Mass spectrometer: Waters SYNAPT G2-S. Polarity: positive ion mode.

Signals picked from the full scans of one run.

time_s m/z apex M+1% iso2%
456 841.560 1.4e4 - -
456 953.367 1.3e4 - -
456 794.694 1.3e4 - -
456 894.157 1.1e4 - -
456 752.816 1.1e4 - -
456 752.974 1.0e4 - -
456 953.703 1.0e4 - -
456 841.618 9.8e3 - -
456 893.717 9.7e3 114 -
456 841.680 9.4e3 - -
456 1021.607 9.3e3 - -
456 752.922 9.2e3 - -
456 953.301 9.2e3 128 -
456 1021.389 8.9e3 - -
456 1021.535 8.5e3 - -
456 752.869 8.4e3 - -
456 793.807 8.3e3 - -
456 794.918 8.2e3 - -
456 794.529 8.2e3 109 -
456 753.080 8.0e3 - -
456 753.133 6.9e3 - -
456 1099.805 6.6e3 - -
456 1100.039 6.6e3 - -
456 1100.193 6.3e3 - -
456 793.580 6.2e3 104 -
456 894.286 6.0e3 - -
456 1099.886 5.7e3 - -
456 1100.116 5.5e3 - -
456 953.770 5.5e3 - -
456 1021.248 5.1e3 103 -
456 715.424 5.0e3 - -
456 752.763 5.0e3 - -
456 715.375 4.9e3 - -
456 840.210 4.8e3 - -
456 714.424 4.8e3 - -
456 840.383 4.8e3 - -
456 715.326 4.8e3 - -
456 794.471 4.7e3 145 -
456 840.268 4.7e3 - -
456 795.034 4.3e3 - -
456 841.788 4.0e3 - -
456 894.346 3.8e3 - -
456 715.475 3.7e3 - -
456 1191.374 3.5e3 - -
456 892.965 3.4e3 - -
456 1191.542 3.3e3 - -
456 1191.457 3.1e3 110 -
456 1191.624 2.9e3 - -
456 1100.341 2.7e3 - -
458 953.567 1.6e4 - -
458 794.807 1.4e4 - -
458 794.586 1.2e4 48 -
458 1021.466 1.0e4 - -
458 1021.678 8.3e3 - -
458 841.205 7.9e3 - -
458 1099.962 7.8e3 - -
458 1021.322 6.9e3 - -
458 753.239 5.5e3 - -
458 841.152 5.5e3 - -
458 1100.270 5.1e3 - -
458 751.923 4.9e3 - -
458 793.862 3.8e3 - -
458 793.637 3.8e3 103 -
458 752.079 3.7e3 - -
458 1191.706 3.6e3 - -
458 953.105 3.3e3 - -
458 752.235 3.2e3 - -
461 841.212 7.9e3 - -
461 953.166 5.0e3 216 -
461 841.740 4.9e3 - -
461 751.976 4.8e3 - -
461 840.441 4.8e3 - -
461 794.419 4.4e3 - -
463 893.723 5.0e3 - -
463 793.751 5.0e3 - -
463 752.024 4.3e3 - -
463 752.710 3.5e3 - -
463 841.802 3.1e3 - -
463 752.186 3.0e3 - -
463 952.368 2.1e3 - -
465 793.587 4.0e3 - -
465 895.215 3.1e3 - -
465 894.472 2.5e3 - -
491 875.143 3.0e3 - -
502 829.545 3.9e3 - -
511 1021.322 4.3e3 - -
511 864.206 2.3e3 - -
515 841.150 4.8e3 - -
515 794.751 3.7e3 - -
517 893.908 6.2e3 - -
517 794.696 5.3e3 - -
517 953.238 3.7e3 - -
522 953.434 6.4e3 - -
522 893.657 3.6e3 - -
526 841.501 5.7e3 - -
526 843.670 4.3e3 - -
526 1021.677 2.8e3 - -
532 953.301 3.5e3 - -
537 841.560 5.7e3 - -
543 841.269 4.7e3 - -
543 1021.467 4.2e3 - -
547 953.366 5.5e3 - -
547 841.379 5.5e3 - -
547 840.326 3.3e3 - -
547 1100.114 3.2e3 - -
549 893.975 4.3e3 - -
549 893.772 3.5e3 - -
552 953.633 5.6e3 - -
552 953.767 5.0e3 - -
552 953.701 4.5e3 - -
552 894.219 2.7e3 - -
552 891.539 2.5e3 - -
554 953.570 5.3e3 - -
554 793.693 3.9e3 - -
554 893.661 3.8e3 - -
554 794.806 3.8e3 - -
554 1021.394 3.7e3 - -
557 841.622 5.1e3 - -
560 794.698 4.9e3 - -
560 794.861 4.3e3 - -
560 841.152 4.0e3 - -
560 953.296 3.5e3 - -
562 893.721 4.7e3 - -
566 840.385 3.2e3 - -
566 1021.611 3.1e3 - -
568 793.638 3.0e3 - -
572 893.783 5.7e3 - -
574 894.096 5.1e3 - -
574 794.583 3.9e3 - -
574 1021.319 2.8e3 - -
578 794.700 3.5e3 - -
578 953.304 3.3e3 - -
581 1021.749 2.7e3 - -
583 953.235 3.2e3 - -
583 1099.886 2.2e3 - -
588 841.206 2.3e3 - -
602 953.556 3.6e3 - -
611 96.961 1.5e3 - -
647 209.189 9.1e2 - -
648 332.329 6.3e3 28 -
648 402.355 1.8e3 - -
649 124.964 9.2e2 - -
651 767.899 1.1e3 - -
655 565.311 7.3e2 - -
658 541.267 1.4e3 - -
659 341.303 1.3e3 - -
659 583.321 8.1e2 - -
660 326.377 1.9e3 - -
660 642.510 9.1e2 - -
662 337.103 4.1e3 - -
662 353.077 7.8e2 - -
664 149.059 1.2e3 - -
666 621.329 2.5e3 - -
666 115.964 7.7e2 - -
667 186.185 9.6e2 - -
667 99.969 6.1e2 - -
671 839.283 4.6e3 39 -
671 823.309 3.9e3 50 -
671 622.332 8.9e2 - -
673 818.354 9.4e2 - -
675 360.360 1.8e3 - -
677 430.386 1.5e3 - -
677 243.883 8.3e2 - -
682 322.179 5.2e2 - -
691 327.077 3.3e3 17 -
697 583.320 7.7e2 - -
697 267.171 6.3e2 - -
697 275.109 6.3e2 - -
699 211.109 9.3e2 - -
699 388.392 8.6e2 - -
701 98.984 1.6e3 - -
701 249.184 8.5e2 - -
701 155.046 6.1e2 - -
701 341.092 5.8e2 - -
704 235.168 1.6e3 - -
704 161.096 1.3e3 - -
704 633.470 7.2e2 - -
704 165.991 5.2e2 - -
708 283.077 8.8e2 - -
710 105.033 1.3e3 - -
710 892.535 1.1e3 50 -
710 355.222 1.0e3 - -
710 457.288 8.7e2 - -
712 365.134 4.9e3 20 -
712 381.107 1.7e3 25 -
712 163.075 1.4e3 - -
712 848.510 1.3e3 56 -
712 619.313 7.9e2 - -
712 388.210 6.8e2 - -
712 577.202 6.2e2 - -
712 105.070 5.5e2 - -
712 962.409 5.4e2 - -
715 804.484 1.2e3 29 -
717 395.204 3.0e3 29 -
717 489.206 2.7e3 22 -
717 225.111 7.3e2 - -
717 467.225 7.0e2 - -
717 199.072 5.6e2 - -
717 177.089 5.5e2 - -
719 399.248 8.2e3 17 -
719 512.282 2.7e3 42 -
719 505.181 2.4e3 23 21
719 299.160 2.2e3 15 -
719 421.230 2.0e3 23 -
719 437.205 1.4e3 - -
719 484.251 1.3e3 - -
719 326.213 5.1e2 - -
721 335.123 1.4e4 20 -
721 351.097 7.3e3 19 7
721 149.023 4.5e3 10 -
721 91.054 1.1e3 - -
721 163.038 9.5e2 - -
721 205.085 9.1e2 - -
721 276.052 7.9e2 - -
721 313.141 7.6e2 - -
723 368.423 2.1e3 - -
725 340.290 1.0e3 - -
725 643.517 6.0e2 - -
729 121.028 6.2e2 - -
731 301.139 3.9e3 13 -
731 317.112 5.1e2 - -
733 273.183 1.2e3 - -
735 133.063 5.7e2 - -
737 722.495 6.3e2 - -
737 790.542 6.1e2 - -
737 675.447 5.7e2 - -
737 209.189 5.3e2 - -
739 702.498 1.2e3 47 -
739 245.226 6.0e2 - -
742 620.156 3.5e3 42 -
742 575.097 2.9e3 40 -
742 592.125 1.5e3 34 -
742 453.781 8.2e2 - -
742 613.053 8.1e2 - -
742 597.079 6.5e2 - -
744 570.418 2.0e3 - -
744 614.443 1.7e3 53 -
744 719.555 7.5e2 - -
746 526.392 9.9e2 43 -
746 617.508 8.0e2 - -
746 117.070 6.8e2 - -
746 766.530 5.8e2 78 -
746 483.370 5.6e2 - -
748 227.199 1.8e3 - -
748 678.475 7.1e2 - -
748 785.560 6.2e2 - -
748 482.365 5.5e2 - -
750 721.557 6.2e2 - -
752 228.231 1.1e3 - -
752 270.277 8.3e2 - -
752 590.422 7.6e2 - -
752 313.213 7.3e2 - -
752 702.491 7.0e2 - -
752 546.397 6.6e2 - -
755 489.203 7.7e2 - -
759 827.572 1.0e3 - -
759 441.295 8.5e2 - -
759 638.561 6.6e2 - -
759 938.670 5.2e2 - -
761 957.674 9.2e2 - -
761 900.693 6.0e2 - -
763 309.202 1.4e3 - -
763 734.517 7.0e2 - -
763 884.663 5.7e2 - -
767 143.958 7.8e2 - -
767 634.468 7.1e2 - -
769 100.957 2.4e3 - -
769 99.969 9.7e2 - -
769 811.587 7.9e2 - -
769 923.678 7.3e2 - -
769 621.532 7.2e2 - -
769 90.507 7.0e2 - -
769 505.386 5.2e2 - -
771 722.552 7.5e2 - -
771 945.721 6.9e2 - -
771 605.448 6.4e2 - -
771 859.592 5.9e2 - -
771 357.237 5.9e2 - -
771 703.557 5.6e2 - -
771 790.551 5.5e2 - -
773 640.583 2.8e3 37 -
773 649.432 5.4e2 - -
775 98.961 5.6e3 - -
775 610.573 1.9e3 - -
775 297.239 1.2e3 - -
775 787.543 1.0e3 - -
775 721.546 9.8e2 - -
775 673.500 8.6e2 - -
775 956.670 6.9e2 - -
775 717.497 6.5e2 - -
775 833.596 5.5e2 - -
775 951.728 5.4e2 - -
775 795.569 5.2e2 - -
777 733.509 1.1e3 - -
777 801.570 9.8e2 - -
777 938.654 7.1e2 - -
777 745.541 7.0e2 - -
777 760.568 6.8e2 - -
777 787.565 6.4e2 - -
777 101.964 6.1e2 - -
777 941.708 6.0e2 - -
777 385.345 5.4e2 - -
777 774.589 5.4e2 - -
777 812.600 5.1e2 - -
780 139.988 3.6e3 - -
780 124.964 1.3e3 - -
780 785.568 1.1e3 - -
780 122.964 9.8e2 - -
780 691.483 6.4e2 - -
780 735.516 6.0e2 - -
782 840.634 1.1e3 - -
782 441.296 9.2e2 - -
782 115.964 7.4e2 - -
782 817.588 6.8e2 - -
782 722.592 6.4e2 - -
784 340.291 2.4e3 - -
784 957.666 1.3e3 - -
784 363.306 9.8e2 - -
784 759.553 8.7e2 - -
784 853.587 7.4e2 - -
784 949.709 5.8e2 - -
784 103.955 5.2e2 - -
786 616.496 8.7e3 - -
786 313.272 8.7e3 - -
786 325.211 2.0e3 - -
786 311.255 1.9e3 - -
786 787.546 1.7e3 - -
786 789.559 1.4e3 - -
786 775.591 7.2e2 - -
786 951.715 6.4e2 - -
786 997.672 6.4e2 - -
786 898.679 6.2e2 - -
786 730.565 5.7e2 - -
786 341.266 5.6e2 - -
786 927.640 5.2e2 - -
786 927.671 5.1e2 - -
788 601.516 3.5e4 41 11
788 575.500 2.8e4 38 -
788 641.508 2.6e4 45 12
788 337.272 1.3e4 26 -
788 619.526 1.0e4 40 11
788 522.594 3.0e3 50 -
788 155.129 2.1e3 - -
788 610.537 2.0e3 - -
788 141.983 1.7e3 - -
788 180.124 1.3e3 - -
788 942.687 1.1e3 - -
788 245.225 9.8e2 - -
788 457.269 6.3e2 - -
788 743.577 5.5e2 - -
788 165.990 5.5e2 - -
788 140.994 5.4e2 - -
788 799.597 5.3e2 - -
790 925.711 1.1e3 - -
790 967.693 7.3e2 - -
790 901.692 6.6e2 - -
790 696.577 6.6e2 - -
790 967.721 5.9e2 - -
794 269.098 3.3e4 18 5
794 668.615 2.4e3 29 -
794 241.067 1.4e3 - -
794 280.095 9.3e2 - -
794 619.620 7.8e2 - -
794 691.492 7.1e2 - -
794 944.672 5.5e2 - -
794 759.522 5.2e2 - -
796 638.604 2.2e3 55 -
796 550.487 1.4e3 - -
796 721.552 1.3e3 - -
796 959.682 8.3e2 - -
796 761.559 7.7e2 - -
796 297.216 6.2e2 - -
796 773.525 6.0e2 - -
796 843.626 6.0e2 - -
796 552.503 5.3e2 - -
796 783.567 5.3e2 - -
798 467.371 1.1e3 - -
798 393.295 9.4e2 - -
798 705.498 8.6e2 - -
798 720.585 7.9e2 - -
798 465.354 7.0e2 - -
798 736.559 6.8e2 - -
798 732.519 5.9e2 - -
798 817.613 5.7e2 - -
798 970.716 5.6e2 - -
798 964.687 5.4e2 - -
798 535.396 5.2e2 - -
800 339.287 9.9e3 - -
800 941.693 1.8e3 - -
800 593.510 1.3e3 - -
800 896.460 9.1e2 - -
800 699.524 6.5e2 - -
800 841.642 6.4e2 - -
800 771.511 5.7e2 - -
800 689.523 5.6e2 - -
800 445.386 5.4e2 - -
800 761.585 5.2e2 - -
802 715.537 1.2e3 - -
802 175.097 1.0e3 - -
802 924.691 8.8e2 - -
